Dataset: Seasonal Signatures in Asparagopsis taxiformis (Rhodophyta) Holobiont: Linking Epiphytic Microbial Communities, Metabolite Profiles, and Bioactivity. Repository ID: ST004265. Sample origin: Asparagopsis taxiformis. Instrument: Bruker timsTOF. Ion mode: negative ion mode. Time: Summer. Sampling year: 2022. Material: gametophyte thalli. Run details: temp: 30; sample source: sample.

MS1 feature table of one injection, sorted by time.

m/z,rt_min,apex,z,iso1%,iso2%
380.7133,9.01,1.3e3,-,-,-
826.9065,9.01,1.3e3,-,-,-
722.9541,9.01,1.2e3,-,-,-
367.1629,9.01,1.1e3,-,-,-
730.9531,9.03,3.0e3,-,-,-
116.9727,9.03,2.1e3,-,-,-
786.9007,9.03,1.9e3,-,-,-
812.8721,9.03,1.6e3,-,-,-
840.8812,9.03,1.5e3,-,-,-
820.8774,9.06,3.6e3,-,-,-
411.1701,9.06,1.9e3,-,-,-
774.9426,9.06,1.7e3,-,-,-
798.8456,9.06,1.5e3,-,-,-
792.8888,9.06,1.3e3,-,-,-
545.0732,9.06,1.2e3,-,-,-
762.9209,9.08,3.2e3,-,-,-
818.8800,9.08,2.4e3,-,-,-
776.9436,9.08,2.2e3,-,-,-
253.8101,9.08,2.0e3,-,-,-
734.9425,9.08,1.8e3,-,-,-
194.8928,9.08,1.6e3,-,-,-
828.8548,9.08,1.6e3,-,-,-
836.8527,9.08,1.6e3,-,-,-
767.9367,9.08,1.4e3,-,-,-
810.8811,9.08,1.3e3,-,-,-
802.8833,9.11,2.4e3,-,-,-
834.8569,9.11,2.0e3,-,-,-
488.2579,9.11,1.6e3,-,-,-
425.1858,9.11,1.4e3,-,-,-
760.9842,9.14,3.3e3,-,-,-
826.8621,9.14,3.2e3,-,-,-
886.8695,9.14,3.0e3,-,-,-
906.8528,9.14,2.7e3,-,-,-
922.8424,9.14,2.6e3,-,-,-
410.2669,9.14,2.6e3,-,-,-
841.9320,9.14,2.2e3,-,-,-
838.9575,9.14,1.7e3,-,-,-
705.0085,9.14,1.4e3,-,-,-
592.4674,9.14,1.2e3,-,-,-
748.9578,9.17,3.6e3,-,-,-
775.0037,9.17,3.1e3,-,-,-
788.8535,9.17,3.1e3,-,-,-
918.8476,9.17,3.1e3,-,-,-
758.9891,9.17,3.0e3,-,-,-
934.8626,9.17,2.7e3,-,-,-
932.8666,9.17,2.6e3,-,-,-
790.8534,9.17,2.5e3,-,-,-
773.0066,9.17,2.5e3,-,-,-
826.9385,9.17,2.5e3,-,-,-
621.0318,9.17,2.4e3,-,-,-
862.8278,9.17,2.3e3,-,-,-
860.8473,9.17,2.2e3,-,-,-
619.0327,9.17,2.1e3,-,-,-
866.8653,9.17,1.9e3,-,-,-
796.8467,9.17,1.9e3,-,-,-
840.8946,9.17,1.7e3,-,-,-
904.8577,9.17,1.5e3,-,-,-
244.8284,9.17,1.4e3,-,-,-
864.8674,9.20,2.0e3,-,-,-
794.8467,9.20,1.8e3,-,-,-
888.8382,9.20,1.7e3,-,-,-
690.9518,9.20,1.6e3,-,-,-
874.8988,9.20,1.5e3,-,-,-
858.8635,9.20,1.5e3,-,-,-
669.0340,9.20,1.2e3,-,-,-
127.3595,9.20,1.1e3,-,-,-
794.9297,9.23,2.2e3,-,-,-
780.8514,9.27,2.3e3,-,-,-
816.8282,9.27,1.9e3,-,-,-
752.9569,9.27,1.8e3,-,-,-
830.8053,9.27,1.7e3,-,-,-
692.9483,9.27,1.6e3,-,-,-
878.8457,9.27,1.5e3,-,-,-
475.2530,9.27,1.3e3,-,-,-
626.9802,9.30,3.2e3,-,-,-
796.9190,9.30,2.9e3,-,-,-
832.8426,9.30,2.4e3,-,-,-
918.7616,9.30,2.3e3,-,-,-
870.8189,9.30,2.3e3,-,-,-
868.8201,9.30,1.9e3,-,-,-
890.8668,9.30,1.9e3,-,-,-
798.9167,9.30,1.8e3,-,-,-
888.8752,9.30,1.7e3,-,-,-
950.8384,9.30,1.7e3,-,-,-
1006.7029,9.30,1.7e3,-,-,-
483.0894,9.30,1.6e3,-,-,-
806.9746,9.30,1.5e3,-,-,-
720.9873,9.30,1.4e3,-,-,-
637.0087,9.30,1.2e3,-,-,-
864.8123,9.33,3.5e3,-,-,-
672.9837,9.33,3.4e3,-,-,-
845.8828,9.33,3.3e3,1,56,72
794.9165,9.33,2.6e3,-,-,-
882.7892,9.33,2.6e3,-,-,-
832.8851,9.33,2.4e3,-,-,-
834.8390,9.33,2.4e3,-,-,-
781.9338,9.33,2.4e3,-,-,-
862.8142,9.33,2.2e3,-,-,-
656.9906,9.33,2.1e3,-,-,-
465.1238,9.33,2.1e3,-,-,-
866.8063,9.33,1.9e3,-,-,-
565.0549,9.33,1.5e3,-,-,-
686.9757,9.33,1.4e3,-,-,-
850.8746,9.36,2.1e3,-,-,-
658.9909,9.36,1.5e3,-,-,-
960.7513,9.36,1.5e3,-,-,-
936.8588,9.39,3.6e3,-,-,-
708.9573,9.39,3.1e3,-,-,-
710.9576,9.39,2.6e3,-,-,-
670.9471,9.39,2.4e3,-,-,-
848.8755,9.39,2.2e3,-,-,-
674.9829,9.39,1.9e3,-,-,-
832.8043,9.39,1.8e3,-,-,-
724.9915,9.39,1.7e3,-,-,-
718.9901,9.39,1.7e3,-,-,-
672.9476,9.39,1.7e3,-,-,-
870.8732,9.39,1.5e3,-,-,-
982.8634,9.39,1.3e3,-,-,-
489.1899,9.39,1.3e3,-,-,-
127.2086,9.39,1.2e3,-,-,-
928.7943,9.42,3.1e3,-,-,-
810.9238,9.42,3.0e3,-,-,-
178.8768,9.42,2.9e3,-,-,-
689.0157,9.42,2.4e3,-,-,-
735.0188,9.42,2.2e3,-,-,-
726.9885,9.42,1.8e3,-,-,-
641.0133,9.42,1.8e3,-,-,-
639.0131,9.42,1.6e3,-,-,-
691.0140,9.42,1.4e3,-,-,-
127.3532,9.42,1.3e3,-,-,-
127.2138,9.42,1.3e3,-,-,-
790.8718,9.42,1.3e3,-,-,-
127.3190,9.42,1.3e3,-,-,-
127.2674,9.42,1.2e3,-,-,-
932.7932,9.45,2.7e3,-,-,-
777.0030,9.45,2.5e3,-,-,-
954.8426,9.45,2.4e3,-,-,-
668.9483,9.45,1.6e3,-,-,-
102.9569,9.45,1.4e3,-,-,-
772.9361,9.49,3.6e3,-,-,-
812.8990,9.49,2.9e3,-,-,-
105.0195,9.49,2.9e3,-,-,-
400.3013,9.49,2.6e3,-,-,-
536.2944,9.49,2.5e3,-,-,-
792.9867,9.49,2.3e3,-,-,-
654.3016,9.49,2.2e3,-,-,-
898.8273,9.49,1.5e3,-,-,-
469.2871,9.52,3.2e3,-,-,-
814.9007,9.52,2.8e3,-,-,-
800.8622,9.52,2.7e3,-,-,-
623.0332,9.52,2.3e3,-,-,-
456.2704,9.52,2.2e3,-,-,-
860.8780,9.52,1.9e3,-,-,-
664.7955,9.52,1.8e3,-,-,-
900.8270,9.52,1.6e3,-,-,-
804.8984,9.52,1.6e3,-,-,-
798.8599,9.55,3.6e3,-,-,-
1000.8300,9.55,3.2e3,-,-,-
802.8980,9.55,3.2e3,-,-,-
689.0008,9.55,3.2e3,-,-,-
712.8993,9.55,2.7e3,-,-,-
854.8259,9.55,2.4e3,-,-,-
297.2786,9.55,2.4e3,-,-,-
439.1585,9.55,1.9e3,-,-,-
441.1561,9.55,1.9e3,-,-,-
852.8237,9.55,1.8e3,-,-,-
714.8978,9.55,1.8e3,-,-,-
932.7517,9.55,1.7e3,-,-,-
748.8751,9.55,1.6e3,-,-,-
325.0096,9.55,1.6e3,-,-,-
794.9055,9.55,1.4e3,-,-,-
797.9474,9.55,1.4e3,-,-,-
858.8766,9.55,1.4e3,-,-,-
127.1293,9.55,1.3e3,-,-,-
958.7943,9.58,3.4e3,-,-,-
738.9726,9.58,3.4e3,-,-,-
644.9637,9.58,3.4e3,-,-,-
740.9709,9.58,3.2e3,-,-,-
345.0159,9.58,3.2e3,-,-,-
988.8132,9.58,3.1e3,-,-,-
483.1079,9.58,3.0e3,-,-,-
846.9013,9.58,2.9e3,-,-,-
960.7894,9.58,2.9e3,-,-,-
936.7465,9.58,2.8e3,-,-,-
487.1030,9.58,2.5e3,-,-,-
848.8918,9.58,2.1e3,-,-,-
642.9657,9.58,2.0e3,-,-,-
646.9607,9.58,2.0e3,-,-,-
1002.8283,9.58,1.9e3,-,-,-
956.7940,9.58,1.9e3,-,-,-
696.9610,9.58,1.9e3,-,-,-
754.9827,9.58,1.8e3,-,-,-
126.8696,9.58,1.8e3,-,-,-
902.7687,9.58,1.8e3,-,-,-
752.9865,9.58,1.7e3,-,-,-
860.9159,9.58,1.7e3,-,-,-
838.8734,9.58,1.3e3,-,-,-
527.1442,9.61,2.8e3,-,-,-
734.8808,9.61,2.6e3,-,-,-
468.2509,9.61,1.9e3,-,-,-
862.8782,9.61,1.8e3,-,-,-
565.0366,9.61,1.4e3,-,-,-
563.0390,9.61,1.3e3,-,-,-
816.8482,9.64,3.6e3,-,-,-
778.8817,9.64,2.7e3,-,-,-
908.8645,9.64,2.6e3,-,-,-
904.8659,9.64,2.5e3,-,-,-
613.0177,9.64,2.2e3,-,-,-
888.8827,9.64,2.2e3,-,-,-
579.0583,9.64,1.7e3,-,-,-
611.0192,9.64,1.7e3,-,-,-
801.9060,9.64,1.7e3,-,-,-
528.2701,9.64,1.4e3,-,-,-
906.8665,9.67,3.5e3,-,-,-
984.7322,9.67,2.7e3,-,-,-
910.8326,9.67,1.6e3,-,-,-
279.2698,9.71,3.6e3,-,-,-
623.0446,9.71,2.2e3,-,-,-
875.8601,9.71,1.5e3,-,-,-
661.4399,9.71,1.4e3,-,-,-
625.5591,9.74,3.3e3,-,-,-
285.1267,9.74,3.3e3,-,-,-
922.8523,9.74,3.0e3,-,-,-
748.9184,9.74,3.0e3,-,-,-
625.0004,9.74,3.0e3,-,-,-
920.8604,9.74,2.7e3,-,-,-
659.0061,9.77,3.0e3,-,-,-
900.8841,9.77,2.7e3,-,-,-
535.0891,9.77,2.5e3,-,-,-
864.8268,9.77,2.2e3,-,-,-
661.0040,9.77,1.8e3,-,-,-
860.8446,9.77,1.6e3,-,-,-
563.2486,9.77,1.6e3,-,-,-
127.1726,9.77,1.5e3,-,-,-
288.7387,9.77,1.5e3,-,-,-
127.3526,9.77,1.4e3,-,-,-
866.8273,9.80,3.3e3,-,-,-
415.3219,9.80,3.2e3,-,-,-
315.7983,9.80,3.1e3,-,-,-
847.9031,9.80,2.8e3,1,71,-
511.2607,9.80,1.1e3,-,-,-
914.8151,9.83,3.0e3,-,-,-
808.8610,9.83,2.1e3,-,-,-
794.8639,9.86,3.6e3,-,-,-
600.3312,9.86,2.1e3,-,-,-
634.2776,9.89,2.8e3,-,-,-
754.8653,9.89,2.7e3,-,-,-
127.5420,9.89,1.8e3,-,-,-
810.8142,9.93,3.0e3,-,-,-
523.0250,9.93,3.0e3,3,91,-
894.8370,9.93,3.0e3,-,-,-
339.3270,9.93,2.9e3,-,-,-
508.2638,9.93,2.8e3,-,-,-
638.2722,9.93,2.4e3,-,-,-
127.3769,9.93,2.1e3,-,-,-
898.8336,9.93,2.0e3,-,-,-
178.8767,9.93,1.8e3,-,-,-
778.8325,9.93,1.8e3,-,-,-
956.8575,9.93,1.7e3,-,-,-
127.5573,9.93,1.6e3,-,-,-
703.5380,9.96,3.6e3,-,-,-
896.8353,9.96,3.2e3,-,-,-
717.5547,9.96,2.8e3,-,-,-
605.4790,9.96,2.7e3,-,-,-
127.1244,9.96,2.3e3,-,-,-
286.7404,9.96,2.3e3,-,-,-
656.2984,9.96,2.0e3,-,-,-
742.9242,9.96,1.7e3,-,-,-
485.4577,9.99,3.4e3,-,-,-
608.9866,9.99,1.9e3,-,-,-
721.4998,9.99,1.2e3,-,-,-
435.2972,10.02,2.1e3,-,-,-
127.4389,10.05,3.5e3,-,-,-
127.2748,10.05,3.5e3,-,-,-
127.3275,10.05,3.4e3,-,-,-
127.4721,10.05,3.1e3,-,-,-
127.4872,10.05,3.0e3,-,-,-
127.3467,10.05,3.0e3,-,-,-
127.4968,10.05,2.9e3,-,-,-
127.5148,10.05,2.8e3,-,-,-
920.7842,10.05,2.8e3,-,-,-
127.4474,10.05,2.7e3,-,-,-
902.7822,10.05,2.7e3,-,-,-
127.5535,10.05,2.6e3,-,-,-
127.5304,10.05,2.6e3,-,-,-
960.8066,10.05,2.4e3,-,-,-
127.6101,10.05,2.3e3,-,-,-
906.7440,10.05,2.2e3,-,-,-
918.7872,10.05,2.1e3,-,-,-
950.8741,10.05,2.1e3,-,-,-
127.5814,10.05,2.1e3,-,-,-
829.6047,10.05,2.1e3,-,-,-
646.9785,10.05,1.9e3,-,-,-
421.2815,10.05,1.8e3,-,-,-
127.1391,10.08,3.5e3,-,-,-
127.3105,10.08,3.4e3,-,-,-
127.4136,10.08,3.3e3,-,-,-
127.1033,10.08,3.2e3,-,-,-
127.3826,10.08,3.1e3,-,-,-
127.0389,10.08,3.1e3,-,-,-
127.4319,10.08,3.1e3,-,-,-
127.2711,10.08,3.1e3,-,-,-
560.2783,10.08,3.0e3,-,-,-
127.2098,10.08,3.0e3,-,-,-
244.9318,10.08,3.0e3,-,-,-
127.4249,10.08,2.9e3,-,-,-
127.4544,10.08,2.9e3,-,-,-
944.8184,10.08,2.8e3,-,-,-
127.3674,10.08,2.8e3,-,-,-
127.2620,10.08,2.6e3,-,-,-
720.3204,10.08,2.5e3,-,-,-
127.4669,10.08,2.5e3,-,-,-
127.5256,10.08,2.4e3,-,-,-
620.2969,10.08,2.3e3,-,-,-
127.5865,10.08,2.1e3,-,-,-
127.5107,10.08,2.1e3,-,-,-
495.3178,10.08,1.3e3,-,-,-
1036.6974,10.11,3.1e3,-,-,-
658.9760,10.11,2.8e3,-,-,-
689.0163,10.11,2.2e3,-,-,-
914.7852,10.11,2.1e3,-,-,-
970.7853,10.11,1.9e3,-,-,-
1038.6954,10.11,1.7e3,-,-,-
843.6201,10.14,2.4e3,-,-,-
677.9574,10.14,2.0e3,-,-,-
288.7385,10.14,1.5e3,-,-,-
481.3020,10.18,3.6e3,-,-,-
655.5517,10.18,3.1e3,1,43,-
694.9644,10.18,2.7e3,-,-,-
950.7667,10.18,1.9e3,-,-,-
678.2778,10.18,1.8e3,-,-,-
652.5246,10.18,1.7e3,-,-,-
679.2767,10.18,1.6e3,-,-,-
675.5208,10.18,1.5e3,-,-,-
789.5729,10.18,1.4e3,-,-,-
562.4416,10.18,1.3e3,-,-,-
773.6341,10.21,2.5e3,-,-,-
466.3101,10.24,1.4e3,-,-,-
832.9414,10.27,3.1e3,-,-,-
451.3436,10.27,2.8e3,-,-,-
660.2833,10.27,2.1e3,-,-,-
511.2604,10.27,1.4e3,-,-,-
684.2947,10.30,2.1e3,-,-,-
1020.7759,10.30,1.7e3,1,78,108
1004.7803,10.30,1.6e3,-,-,-
1006.7832,10.30,1.6e3,-,-,-
378.2971,10.30,1.5e3,-,-,-
127.3757,10.30,1.4e3,-,-,-
858.8649,10.30,1.3e3,-,-,-
144.9237,10.33,2.0e3,-,-,-
1086.6870,10.33,1.7e3,-,-,-
640.9960,10.33,1.7e3,-,-,-
1088.6863,10.33,1.6e3,-,-,-
515.0993,10.33,1.4e3,-,-,-
714.9103,10.36,2.4e3,-,-,-
703.9937,10.36,1.8e3,-,-,-
960.6903,10.36,1.7e3,-,-,-
860.8631,10.36,1.5e3,-,-,-
638.5086,10.36,1.2e3,-,-,-
127.5272,10.36,1.1e3,-,-,-
459.3278,10.40,3.6e3,-,-,-
548.4252,10.40,3.5e3,-,-,-
1004.6959,10.40,3.2e3,-,-,-
463.3439,10.40,2.4e3,-,-,-
702.5440,10.40,2.3e3,-,-,-
1066.7089,10.40,1.7e3,-,-,-
788.6732,10.43,3.5e3,-,-,-
1010.7301,10.43,2.7e3,-,-,-
1092.6366,10.43,1.9e3,-,-,-
1008.7332,10.43,1.7e3,-,-,-
1027.7222,10.43,1.7e3,-,-,-
468.2359,10.43,1.5e3,-,-,-
1090.6417,10.43,1.5e3,-,-,-
165.0411,10.43,1.4e3,-,-,-
127.2676,10.43,1.4e3,-,-,-
822.6504,10.43,1.3e3,-,-,-
313.0792,10.46,3.6e3,-,-,-
675.0202,10.46,3.4e3,-,-,-
367.3591,10.46,3.1e3,-,-,-
880.8420,10.46,2.5e3,-,-,-
926.8305,10.46,2.4e3,-,-,-
223.0287,10.46,2.4e3,-,-,-
862.8134,10.46,2.0e3,-,-,-
878.8452,10.46,1.9e3,-,-,-
127.2594,10.46,1.4e3,-,-,-
127.4326,10.46,1.3e3,-,-,-
928.8272,10.49,1.7e3,-,-,-
126.8578,10.49,1.5e3,-,-,-
135.9709,10.49,1.2e3,-,-,-
828.8841,10.52,3.4e3,-,-,-
830.8810,10.52,3.2e3,-,-,-
221.1548,10.52,3.0e3,-,-,-
798.8317,10.52,1.8e3,-,-,-
127.1608,10.52,1.7e3,-,-,-
131.9446,10.52,1.5e3,-,-,-
834.8096,10.52,1.3e3,-,-,-
126.8786,10.55,2.3e3,-,-,-
611.4904,10.55,2.2e3,-,-,-
127.3241,10.55,1.8e3,-,-,-
127.1394,10.55,1.7e3,-,-,-
